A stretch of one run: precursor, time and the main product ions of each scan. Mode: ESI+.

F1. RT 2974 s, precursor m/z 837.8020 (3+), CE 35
[
1999.132 / 57
1994.438 / 26
1992.048 / 100
1988.900 / 17
1986.640 / 47
1984.860 / 35
1983.517 / 14
1980.488 / 28
1978.245 / 91
1976.571 / 29
1967.952 / 49
1964.832 / 38
1961.625 / 22
1960.014 / 34
1956.449 / 86
1948.345 / 13
1917.257 / 14
1916.452 / 15
1616.034 / 14
1614.890 / 24
1134.384 / 68
1125.480 / 22
1032.745 / 30
930.199 / 92
926.788 / 15
843.211 / 34
827.506 / 41
653.617 / 21
]

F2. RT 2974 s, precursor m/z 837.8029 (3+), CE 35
[
1992.237 / 8
1974.190 / 10
1973.214 / 4
1972.594 / 4
1961.827 / 4
1954.849 / 4
1953.414 / 6
1684.959 / 8
1615.960 / 8
1614.842 / 23
1134.312 / 54
1125.320 / 8
1070.361 / 5
1033.698 / 7
1032.603 / 37
960.651 / 7
933.681 / 5
930.156 / 100
926.569 / 6
843.068 / 18
828.475 / 7
827.497 / 47
793.582 / 4
654.479 / 5
653.384 / 49
636.393 / 5
635.524 / 11
583.459 / 7
]

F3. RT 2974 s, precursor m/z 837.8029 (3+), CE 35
[
1998.684 / 51
1997.323 / 9
1996.408 / 10
1995.535 / 33
1992.704 / 11
1992.018 / 74
1990.461 / 7
1984.003 / 28
1981.724 / 84
1980.903 / 8
1979.636 / 8
1974.527 / 9
1972.397 / 33
1970.406 / 9
1958.448 / 9
1951.964 / 60
1945.435 / 100
1942.097 / 9
1940.098 / 22
1935.712 / 69
1925.372 / 8
1924.682 / 37
1921.336 / 9
1901.038 / 14
1884.578 / 8
1869.211 / 28
1858.305 / 11
897.238 / 9
]

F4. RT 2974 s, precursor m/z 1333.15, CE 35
[
1314.898 / 36
1314.230 / 53
1311.216 / 65
1302.325 / 32
1288.025 / 74
1283.403 / 100
1265.928 / 84
1221.866 / 22
1218.734 / 65
1204.318 / 46
1201.468 / 12
1195.874 / 61
1161.762 / 50
1136.919 / 23
1128.641 / 14
1122.635 / 33
1046.199 / 48
996.459 / 41
992.223 / 49
936.344 / 30
889.078 / 50
748.864 / 30
738.765 / 41
707.266 / 24
663.452 / 17
547.248 / 15
543.451 / 59
482.942 / 17
]

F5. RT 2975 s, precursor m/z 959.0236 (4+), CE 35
[
1999.569 / 16
1998.237 / 19
1994.390 / 18
1982.705 / 17
1968.919 / 21
1965.923 / 37
1946.880 / 15
1938.799 / 21
1915.630 / 22
1614.750 / 16
1504.470 / 88
1503.800 / 73
1494.982 / 26
1454.519 / 29
1307.476 / 25
1306.662 / 26
1197.651 / 26
1196.997 / 39
1191.250 / 44
1154.281 / 14
1148.430 / 14
1003.141 / 100
988.323 / 81
969.874 / 21
937.098 / 14
871.946 / 28
827.475 / 56
583.434 / 39
]

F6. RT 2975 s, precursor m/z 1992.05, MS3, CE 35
[
1989.319 / 38
1988.618 / 4
1987.844 / 4
1986.752 / 4
1984.112 / 10
1983.421 / 5
1982.163 / 11
1980.615 / 19
1978.757 / 3
1977.739 / 3
1974.282 / 8
1970.996 / 11
1968.497 / 6
1963.890 / 6
1958.925 / 4
1958.029 / 5
1956.808 / 7
1955.021 / 4
1953.679 / 8
1946.199 / 3
1942.472 / 4
1941.169 / 13
1938.053 / 7
1930.015 / 100
1924.018 / 15
1885.737 / 8
1848.917 / 4
1828.151 / 3
]

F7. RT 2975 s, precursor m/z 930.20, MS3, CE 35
[
445.906 / 100
378.886 / 15
]

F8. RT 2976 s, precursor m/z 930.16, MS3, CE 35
[
827.560 / 100
807.978 / 75
682.366 / 22
]

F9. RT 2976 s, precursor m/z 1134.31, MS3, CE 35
[
1122.669 / 19
1084.621 / 49
1032.886 / 75
988.131 / 100
636.657 / 35
583.212 / 39
]

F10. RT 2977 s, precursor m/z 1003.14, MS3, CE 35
[
960.561 / 100
935.906 / 43
928.434 / 62
750.260 / 61
746.232 / 40
739.781 / 27
619.966 / 26
453.099 / 38
]

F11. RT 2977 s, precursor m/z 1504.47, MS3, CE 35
[
1478.802 / 66
1278.404 / 66
990.537 / 100
834.594 / 38
735.034 / 35
]

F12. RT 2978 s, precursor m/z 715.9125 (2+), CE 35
[
1226.667 / 6
1203.548 / 4
1140.710 / 5
1139.688 / 44
1012.617 / 4
1011.601 / 48
953.574 / 8
898.615 / 19
744.545 / 6
743.439 / 78
725.540 / 5
707.140 / 4
698.257 / 12
693.088 / 3
689.512 / 6
688.433 / 100
613.990 / 54
605.055 / 11
570.426 / 18
557.378 / 3
533.249 / 7
515.413 / 4
506.450 / 3
478.377 / 10
420.270 / 9
403.227 / 4
402.245 / 5
292.215 / 11
]

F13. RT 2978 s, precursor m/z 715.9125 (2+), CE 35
[
1226.779 / 6
1140.797 / 21
1139.661 / 44
1012.600 / 22
1011.686 / 44
954.585 / 5
953.562 / 8
899.530 / 8
898.585 / 20
744.483 / 20
743.415 / 97
707.202 / 8
698.996 / 6
698.306 / 13
689.546 / 30
688.465 / 100
614.129 / 84
605.318 / 19
600.079 / 5
570.567 / 14
533.358 / 8
515.433 / 5
506.601 / 5
478.339 / 8
420.284 / 8
403.368 / 5
402.314 / 9
292.227 / 11
]

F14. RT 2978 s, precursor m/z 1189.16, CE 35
[
1178.372 / 4
1173.350 / 16
1156.873 / 4
1156.047 / 28
1151.742 / 21
1136.350 / 5
1134.219 / 44
1130.213 / 3
1113.498 / 4
1106.173 / 9
1101.536 / 50
1098.311 / 6
1083.324 / 4
1081.824 / 4
1081.006 / 100
1076.987 / 16
1069.614 / 3
1034.760 / 3
1019.471 / 5
1012.106 / 3
1003.679 / 3
987.501 / 10
921.504 / 3
841.786 / 3
840.544 / 48
822.635 / 4
747.934 / 6
480.108 / 5
]

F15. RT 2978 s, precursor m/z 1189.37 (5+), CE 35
[
1994.760 / 24
1985.313 / 9
1979.454 / 3
1940.032 / 3
1939.172 / 7
1620.961 / 1
1513.836 / 4
1512.776 / 4
1512.086 / 5
1474.381 / 8
1412.282 / 3
1305.003 / 100
1299.021 / 3
1255.943 / 20
1212.292 / 4
1173.288 / 2
1156.159 / 7
1151.495 / 4
1134.285 / 9
1118.477 / 2
1106.069 / 2
1102.334 / 2
1101.530 / 7
1080.855 / 28
1043.292 / 1
987.491 / 3
841.660 / 3
840.507 / 12
]

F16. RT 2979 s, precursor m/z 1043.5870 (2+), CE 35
[
1997.586 / 8
1996.945 / 9
1995.317 / 10
1994.163 / 16
1992.863 / 8
1991.434 / 100
1989.631 / 19
1988.234 / 13
1985.194 / 9
1980.060 / 5
1973.226 / 24
1971.827 / 32
1970.384 / 7
1969.595 / 8
1964.963 / 5
1963.634 / 14
1961.199 / 18
1951.208 / 74
1950.177 / 6
1936.863 / 5
1934.911 / 6
1926.023 / 12
1917.697 / 19
1900.876 / 7
1817.678 / 11
1556.045 / 5
1259.698 / 16
827.459 / 10
]

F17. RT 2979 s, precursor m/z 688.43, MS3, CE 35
[
671.506 / 68
670.660 / 23
661.034 / 2
660.402 / 50
653.224 / 3
643.497 / 7
619.414 / 3
591.592 / 2
575.514 / 18
574.590 / 2
558.362 / 2
557.458 / 3
546.167 / 7
489.425 / 2
478.390 / 100
461.320 / 14
460.338 / 2
450.510 / 3
438.508 / 4
437.706 / 4
433.312 / 5
392.317 / 3
365.276 / 28
364.366 / 7
347.298 / 8
325.497 / 4
324.303 / 4
251.239 / 7
]

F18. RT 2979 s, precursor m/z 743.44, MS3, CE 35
[
726.235 / 12
725.422 / 89
708.473 / 6
707.520 / 10
679.291 / 6
579.083 / 8
539.361 / 76
533.250 / 5
521.934 / 5
521.317 / 34
515.528 / 14
511.357 / 13
504.469 / 5
493.523 / 5
452.293 / 100
434.227 / 6
424.393 / 17
420.396 / 24
411.367 / 13
407.512 / 8
406.495 / 7
402.357 / 24
393.325 / 5
381.041 / 5
311.352 / 5
292.323 / 5
242.044 / 5
208.138 / 5
]

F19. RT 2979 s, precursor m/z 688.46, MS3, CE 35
[
671.533 / 64
670.524 / 18
660.436 / 44
653.538 / 7
644.556 / 3
643.328 / 6
642.396 / 2
619.500 / 2
602.427 / 2
575.568 / 27
574.320 / 4
559.576 / 3
557.325 / 4
551.274 / 5
546.482 / 9
478.349 / 100
461.290 / 18
450.262 / 8
444.556 / 2
438.311 / 7
433.289 / 6
392.312 / 5
365.295 / 22
364.286 / 5
348.358 / 3
347.090 / 15
319.216 / 3
251.162 / 5
]

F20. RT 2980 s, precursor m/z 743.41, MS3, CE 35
[
726.586 / 14
725.550 / 94
707.333 / 22
579.318 / 12
557.635 / 9
539.462 / 100
533.216 / 5
522.354 / 14
521.286 / 44
515.507 / 14
493.306 / 6
480.113 / 9
475.351 / 5
467.315 / 5
466.309 / 11
452.268 / 64
434.442 / 10
420.253 / 12
411.057 / 8
409.259 / 20
407.345 / 9
402.391 / 18
363.486 / 5
341.387 / 6
329.469 / 5
324.262 / 7
298.062 / 6
210.827 / 5
]

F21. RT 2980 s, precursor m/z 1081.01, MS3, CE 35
[
1069.497 / 23
1015.553 / 17
1013.889 / 8
1010.775 / 100
1009.664 / 20
1009.057 / 25
1001.242 / 12
996.674 / 34
995.332 / 6
973.859 / 46
968.422 / 52
953.506 / 5
952.727 / 40
912.902 / 7
904.380 / 31
861.666 / 38
860.393 / 19
841.427 / 8
712.589 / 6
707.454 / 11
685.243 / 17
673.663 / 4
622.346 / 9
609.852 / 6
503.561 / 5
469.197 / 3
]

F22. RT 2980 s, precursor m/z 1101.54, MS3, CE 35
[
1072.444 / 27
1064.608 / 11
1031.899 / 100
1020.589 / 31
905.459 / 8
857.748 / 27
589.279 / 10
460.499 / 16
]

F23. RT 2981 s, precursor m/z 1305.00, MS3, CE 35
[
1289.848 / 18
1288.941 / 19
1280.565 / 10
1274.059 / 7
1267.461 / 9
1263.485 / 6
1261.244 / 21
1257.937 / 8
1256.908 / 7
1255.884 / 100
1255.253 / 9
1234.906 / 15
1223.705 / 10
1216.780 / 8
1212.330 / 11
1206.271 / 10
1204.560 / 8
1197.277 / 10
1189.635 / 12
1183.295 / 7
1136.872 / 7
1110.417 / 12
1094.898 / 9
1077.510 / 7
992.006 / 6
952.627 / 7
747.983 / 7
673.419 / 7
]

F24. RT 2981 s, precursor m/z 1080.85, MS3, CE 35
[
1069.753 / 14
1065.697 / 27
1063.791 / 11
1053.149 / 15
1043.474 / 49
1021.235 / 13
1014.260 / 29
1010.697 / 100
1009.439 / 11
1008.260 / 27
1004.830 / 9
1003.010 / 17
1000.598 / 13
995.306 / 15
967.871 / 22
953.167 / 11
952.554 / 54
938.414 / 36
933.604 / 17
909.545 / 21
908.658 / 34
905.118 / 17
884.064 / 10
847.603 / 45
833.304 / 16
730.820 / 10
708.952 / 18
600.344 / 15
]

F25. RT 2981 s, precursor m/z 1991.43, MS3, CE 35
[
1989.290 / 6
1982.029 / 77
1980.813 / 5
1979.983 / 7
1973.040 / 4
1970.793 / 13
1968.833 / 8
1967.179 / 6
1962.032 / 9
1956.445 / 17
1954.955 / 5
1953.613 / 83
1945.236 / 12
1940.069 / 6
1936.281 / 8
1935.396 / 7
1933.848 / 6
1931.199 / 5
1930.230 / 5
1926.483 / 100
1924.750 / 5
1918.314 / 18
1916.229 / 7
1900.461 / 4
1868.652 / 4
1842.653 / 4
1810.812 / 10
1757.667 / 5
]

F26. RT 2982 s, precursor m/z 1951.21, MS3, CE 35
[
1949.263 / 55
1945.535 / 5
1942.048 / 7
1939.211 / 7
1937.543 / 7
1935.987 / 27
1929.635 / 5
1928.981 / 27
1926.212 / 7
1920.309 / 34
1914.761 / 97
1914.115 / 9
1910.206 / 19
1905.539 / 19
1901.894 / 10
1896.615 / 6
1894.684 / 8
1888.339 / 63
1881.801 / 12
1858.920 / 7
1856.446 / 77
1841.476 / 13
1837.563 / 22
1819.642 / 9
1815.362 / 5
1791.122 / 32
1783.566 / 5
1776.978 / 100
]

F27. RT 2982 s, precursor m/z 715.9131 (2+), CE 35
[
1226.819 / 5
1140.845 / 5
1139.739 / 42
1066.603 / 3
1012.783 / 3
1011.662 / 47
953.666 / 7
898.574 / 23
744.364 / 6
743.427 / 85
725.393 / 3
698.274 / 10
693.019 / 3
689.467 / 9
688.448 / 100
614.002 / 53
605.188 / 12
596.042 / 4
591.155 / 3
570.388 / 11
556.389 / 3
533.225 / 6
506.434 / 6
478.303 / 10
420.265 / 8
403.150 / 3
402.291 / 8
292.212 / 9
]

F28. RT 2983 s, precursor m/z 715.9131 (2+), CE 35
[
1227.886 / 4
1226.747 / 4
1140.727 / 19
1139.714 / 43
1012.652 / 16
1011.606 / 41
954.658 / 5
953.543 / 7
899.611 / 8
898.532 / 19
744.497 / 21
743.422 / 83
707.070 / 11
698.876 / 7
698.267 / 8
689.514 / 30
688.437 / 100
614.155 / 76
606.057 / 4
605.165 / 12
570.555 / 16
533.319 / 9
515.106 / 4
506.493 / 5
478.336 / 12
420.266 / 11
402.269 / 8
292.269 / 13
]

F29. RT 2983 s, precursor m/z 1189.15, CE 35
[
1173.309 / 3
1157.305 / 2
1155.919 / 33
1151.788 / 6
1151.166 / 4
1147.012 / 6
1137.001 / 2
1134.299 / 42
1129.627 / 2
1119.556 / 3
1118.480 / 8
1115.798 / 3
1112.920 / 4
1106.049 / 11
1102.279 / 3
1101.343 / 36
1099.526 / 3
1083.664 / 3
1080.819 / 100
1076.747 / 5
1072.292 / 4
1054.943 / 4
1003.332 / 4
988.466 / 3
987.672 / 16
840.587 / 50
822.807 / 2
622.495 / 4
]

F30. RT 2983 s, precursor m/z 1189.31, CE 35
[
1156.093 / 27
1151.553 / 8
1134.310 / 47
1130.045 / 5
1118.524 / 10
1105.988 / 8
1101.505 / 60
1080.905 / 100
1076.668 / 9
1010.752 / 4
987.558 / 12
841.632 / 8
840.514 / 58
]

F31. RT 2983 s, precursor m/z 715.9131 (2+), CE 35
[
1141.890 / 6
1140.760 / 26
1139.694 / 45
1013.730 / 7
1012.646 / 26
1011.689 / 40
954.583 / 6
953.613 / 9
899.638 / 11
898.593 / 15
745.562 / 6
744.499 / 33
743.442 / 83
707.241 / 15
699.024 / 8
698.245 / 11
690.537 / 9
689.476 / 41
688.456 / 100
615.212 / 7
614.215 / 83
605.184 / 10
570.650 / 17
506.648 / 7
478.276 / 11
420.278 / 12
402.254 / 9
292.260 / 13
]

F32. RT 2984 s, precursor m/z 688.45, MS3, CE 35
[
671.486 / 65
670.507 / 15
660.492 / 41
653.392 / 9
643.273 / 4
584.571 / 1
575.496 / 20
558.538 / 2
557.809 / 1
551.314 / 5
546.429 / 4
478.369 / 100
461.338 / 22
455.431 / 2
450.276 / 3
445.545 / 1
438.277 / 6
392.395 / 6
376.280 / 1
365.361 / 12
364.713 / 4
347.117 / 7
330.183 / 1
325.161 / 3
279.340 / 1
261.182 / 1
251.189 / 5
233.191 / 2
]

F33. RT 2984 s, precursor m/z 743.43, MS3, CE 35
[
726.530 / 23
725.493 / 99
707.593 / 7
697.694 / 9
579.291 / 7
539.421 / 100
533.206 / 19
522.332 / 14
521.390 / 38
515.357 / 8
511.404 / 9
452.292 / 96
435.364 / 7
434.344 / 24
420.303 / 19
411.161 / 11
409.317 / 10
407.292 / 8
406.607 / 7
403.333 / 13
402.206 / 32
385.160 / 7
383.074 / 7
381.241 / 8
339.391 / 6
324.454 / 6
294.110 / 9
292.236 / 10
]

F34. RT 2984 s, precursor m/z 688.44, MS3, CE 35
[
671.428 / 66
670.640 / 28
660.475 / 41
653.454 / 6
643.550 / 8
638.792 / 3
584.257 / 1
575.453 / 26
557.401 / 2
547.613 / 2
546.485 / 10
539.381 / 4
513.194 / 2
489.286 / 2
478.257 / 100
461.080 / 20
450.517 / 6
449.910 / 3
438.358 / 13
433.239 / 6
392.307 / 3
365.359 / 18
364.423 / 7
347.270 / 9
346.553 / 2
318.943 / 1
251.221 / 4
223.112 / 3
]

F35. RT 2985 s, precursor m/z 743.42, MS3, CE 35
[
726.415 / 12
725.482 / 100
707.676 / 9
697.540 / 8
579.127 / 9
556.958 / 5
539.458 / 94
533.440 / 17
522.294 / 9
521.418 / 55
516.443 / 5
515.328 / 12
504.311 / 8
452.359 / 68
434.418 / 22
424.564 / 10
420.297 / 10
411.492 / 7
409.353 / 12
407.313 / 9
402.399 / 23
393.148 / 11
383.287 / 16
348.321 / 10
324.239 / 18
310.361 / 6
298.222 / 4
242.091 / 6
]

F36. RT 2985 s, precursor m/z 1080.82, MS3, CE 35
[
1037.174 / 28
1027.992 / 14
1019.522 / 5
1010.644 / 100
1009.285 / 12
1005.243 / 10
998.988 / 29
972.710 / 27
968.376 / 21
944.001 / 54
854.421 / 5
839.633 / 13
833.536 / 12
828.485 / 9
763.450 / 25
694.391 / 5
677.338 / 14
573.237 / 5
510.262 / 24
287.134 / 3
]

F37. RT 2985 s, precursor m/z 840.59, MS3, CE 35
[
822.510 / 86
804.432 / 19
776.762 / 13
743.792 / 48
727.594 / 80
726.438 / 54
709.389 / 100
691.365 / 43
640.840 / 38
622.420 / 94
594.803 / 52
593.525 / 63
587.223 / 32
574.711 / 13
560.381 / 25
525.606 / 39
509.389 / 68
491.461 / 60
481.619 / 23
479.408 / 56
463.546 / 54
410.224 / 12
323.363 / 49
]

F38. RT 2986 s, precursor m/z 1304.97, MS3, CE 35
[
1290.216 / 9
1289.284 / 11
1288.530 / 14
1274.849 / 13
1267.177 / 32
1261.262 / 25
1255.974 / 100
1250.609 / 11
1249.852 / 24
1246.593 / 10
1237.956 / 10
1234.974 / 40
1233.594 / 10
1229.297 / 23
1226.697 / 12
1222.525 / 9
1212.281 / 22
1205.975 / 23
1204.146 / 9
1197.422 / 16
1191.034 / 27
1189.424 / 9
1168.916 / 9
1120.819 / 13
1061.172 / 10
1014.303 / 8
742.403 / 8
645.535 / 11
]

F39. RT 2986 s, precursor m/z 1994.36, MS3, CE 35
[
1991.679 / 11
1990.875 / 13
1990.034 / 4
1989.219 / 5
1988.349 / 3
1985.657 / 10
1983.863 / 6
1978.747 / 59
1974.986 / 7
1973.014 / 7
1971.651 / 2
1970.028 / 13
1967.154 / 3
1962.863 / 7
1962.068 / 5
1957.820 / 6
1951.487 / 3
1950.820 / 4
1949.823 / 6
1946.712 / 3
1945.753 / 100
1943.568 / 6
1938.775 / 7
1929.746 / 4
1918.177 / 12
1911.786 / 10
1786.858 / 3
1766.278 / 5
]

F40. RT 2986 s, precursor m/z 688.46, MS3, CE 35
[
671.521 / 85
670.442 / 14
661.681 / 2
660.453 / 72
653.083 / 7
644.776 / 2
643.287 / 7
636.448 / 2
625.438 / 2
602.061 / 3
584.401 / 3
575.423 / 43
558.545 / 4
557.356 / 6
546.349 / 8
478.332 / 100
461.288 / 24
460.330 / 3
450.318 / 13
444.330 / 3
438.402 / 5
392.270 / 5
365.169 / 31
364.263 / 3
348.160 / 3
347.286 / 14
325.286 / 3
251.195 / 8
]

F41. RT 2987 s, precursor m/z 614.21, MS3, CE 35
[
605.039 / 36
600.103 / 100
596.902 / 22
591.872 / 9
588.052 / 3
570.621 / 7
565.156 / 4
558.381 / 3
557.566 / 79
550.577 / 15
549.884 / 18
548.463 / 6
543.286 / 17
539.572 / 11
536.594 / 4
535.277 / 3
534.240 / 5
508.893 / 16
506.272 / 6
500.201 / 3
493.456 / 17
492.312 / 3
484.418 / 3
479.781 / 4
454.898 / 3
453.398 / 4
452.362 / 9
394.415 / 3
]

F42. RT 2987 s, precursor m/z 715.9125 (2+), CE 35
[
1226.750 / 7
1203.739 / 3
1140.713 / 5
1139.660 / 49
1012.709 / 5
1011.644 / 41
953.542 / 11
898.565 / 20
744.411 / 5
743.424 / 85
725.527 / 4
707.080 / 4
698.225 / 12
689.370 / 3
688.455 / 100
613.997 / 55
605.117 / 14
599.981 / 3
591.428 / 3
570.445 / 10
557.475 / 3
533.441 / 8
506.359 / 7
478.354 / 11
452.404 / 3
420.277 / 9
402.330 / 7
292.231 / 11
]

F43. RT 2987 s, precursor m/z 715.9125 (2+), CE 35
[
1226.770 / 3
1140.689 / 20
1139.746 / 51
1012.661 / 19
1011.647 / 41
953.672 / 8
899.604 / 8
898.533 / 20
744.476 / 25
743.445 / 83
707.222 / 10
699.159 / 5
698.313 / 12
689.558 / 25
688.438 / 100
615.174 / 3
614.137 / 84
605.630 / 9
604.941 / 8
599.856 / 5
570.653 / 20
533.380 / 9
506.459 / 6
478.329 / 7
420.171 / 10
402.355 / 9
365.305 / 3
292.178 / 10
]

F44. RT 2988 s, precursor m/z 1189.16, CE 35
[
1172.884 / 3
1155.921 / 3
1151.899 / 5
1139.018 / 5
1136.562 / 6
1134.268 / 45
1127.723 / 3
1123.205 / 4
1118.467 / 9
1106.255 / 8
1102.371 / 5
1101.553 / 47
1099.966 / 3
1097.167 / 3
1081.722 / 17
1080.797 / 100
1076.887 / 3
1070.905 / 3
1043.215 / 4
1016.997 / 3
987.531 / 12
985.682 / 3
841.615 / 5
840.523 / 54
709.660 / 2
656.589 / 5
622.731 / 2
491.347 / 3
]

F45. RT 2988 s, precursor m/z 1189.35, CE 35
[
1175.578 / 3
1173.344 / 7
1172.700 / 2
1156.286 / 23
1155.221 / 5
1151.790 / 5
1147.297 / 3
1144.998 / 3
1135.530 / 3
1134.279 / 45
1119.638 / 2
1118.526 / 5
1113.219 / 3
1106.050 / 5
1101.571 / 28
1097.472 / 2
1083.467 / 3
1081.870 / 4
1080.775 / 100
1059.629 / 5
1042.827 / 2
1011.033 / 3
987.627 / 12
969.725 / 2
841.651 / 9
840.533 / 45
691.426 / 3
491.333 / 3
]

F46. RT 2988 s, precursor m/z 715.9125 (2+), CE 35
[
1226.649 / 5
1141.789 / 8
1140.640 / 28
1139.692 / 41
1013.623 / 5
1012.633 / 18
1011.664 / 34
953.700 / 7
899.615 / 7
898.587 / 18
744.447 / 33
743.453 / 79
707.183 / 18
699.137 / 6
698.272 / 7
690.484 / 9
689.419 / 35
688.420 / 100
614.660 / 45
613.967 / 40
605.361 / 14
570.582 / 15
533.344 / 6
506.647 / 7
478.292 / 9
420.252 / 11
402.267 / 7
292.208 / 11
]

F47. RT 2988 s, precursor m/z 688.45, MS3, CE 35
[
671.527 / 74
670.358 / 38
660.978 / 5
660.358 / 32
653.539 / 7
643.738 / 9
619.652 / 4
575.558 / 21
574.948 / 6
558.333 / 4
557.328 / 4
547.462 / 3
546.306 / 10
478.419 / 100
477.812 / 8
461.536 / 8
460.921 / 13
455.591 / 4
450.257 / 4
438.428 / 18
392.393 / 11
365.285 / 25
364.471 / 5
347.466 / 7
346.691 / 3
325.433 / 3
319.152 / 3
251.298 / 7
]

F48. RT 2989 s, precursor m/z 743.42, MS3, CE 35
[
726.524 / 14
725.446 / 100
708.563 / 13
707.375 / 11
697.554 / 6
579.492 / 7
539.438 / 76
533.273 / 28
521.319 / 46
515.329 / 36
493.968 / 7
466.096 / 12
452.349 / 83
434.323 / 26
424.176 / 10
420.173 / 18
411.334 / 27
409.337 / 20
407.231 / 6
403.546 / 7
402.138 / 36
381.120 / 20
341.384 / 6
338.246 / 6
329.062 / 6
324.081 / 9
294.221 / 8
211.109 / 8
]

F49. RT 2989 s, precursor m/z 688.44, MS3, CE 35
[
672.066 / 3
671.425 / 64
670.478 / 26
660.412 / 48
653.609 / 12
643.611 / 2
619.302 / 2
575.390 / 15
574.416 / 3
558.320 / 2
557.531 / 4
546.519 / 14
478.256 / 100
461.287 / 21
460.155 / 3
455.476 / 2
438.356 / 6
432.829 / 3
392.477 / 6
365.464 / 13
364.776 / 14
347.385 / 9
346.550 / 7
341.499 / 2
325.373 / 3
251.133 / 10
233.194 / 2
223.030 / 4
]

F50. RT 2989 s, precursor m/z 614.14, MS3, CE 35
[
604.927 / 30
600.197 / 100
596.779 / 11
595.807 / 5
591.594 / 8
570.303 / 3
565.463 / 6
563.581 / 5
557.947 / 26
557.297 / 62
550.318 / 19
548.654 / 12
542.893 / 15
541.218 / 5
540.462 / 11
539.380 / 16
534.743 / 7
509.010 / 30
506.303 / 3
493.897 / 5
491.987 / 10
484.665 / 9
483.258 / 5
479.698 / 10
478.303 / 4
461.055 / 5
452.676 / 14
342.164 / 4
]

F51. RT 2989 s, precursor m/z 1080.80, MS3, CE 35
[
1066.015 / 16
1063.470 / 14
1038.045 / 15
1010.857 / 100
1004.783 / 2
962.460 / 10
961.057 / 8
955.495 / 4
952.827 / 14
932.185 / 8
923.422 / 9
872.558 / 4
847.608 / 3
838.803 / 5
676.335 / 6
526.003 / 7
508.150 / 2
495.710 / 10
458.582 / 5
405.391 / 2
]

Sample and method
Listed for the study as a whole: food metagenome, blank sample
MS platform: LTQ-FT (Thermo Fisher Scientific)
This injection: organism: food metagenome; food: Yogurt
Project: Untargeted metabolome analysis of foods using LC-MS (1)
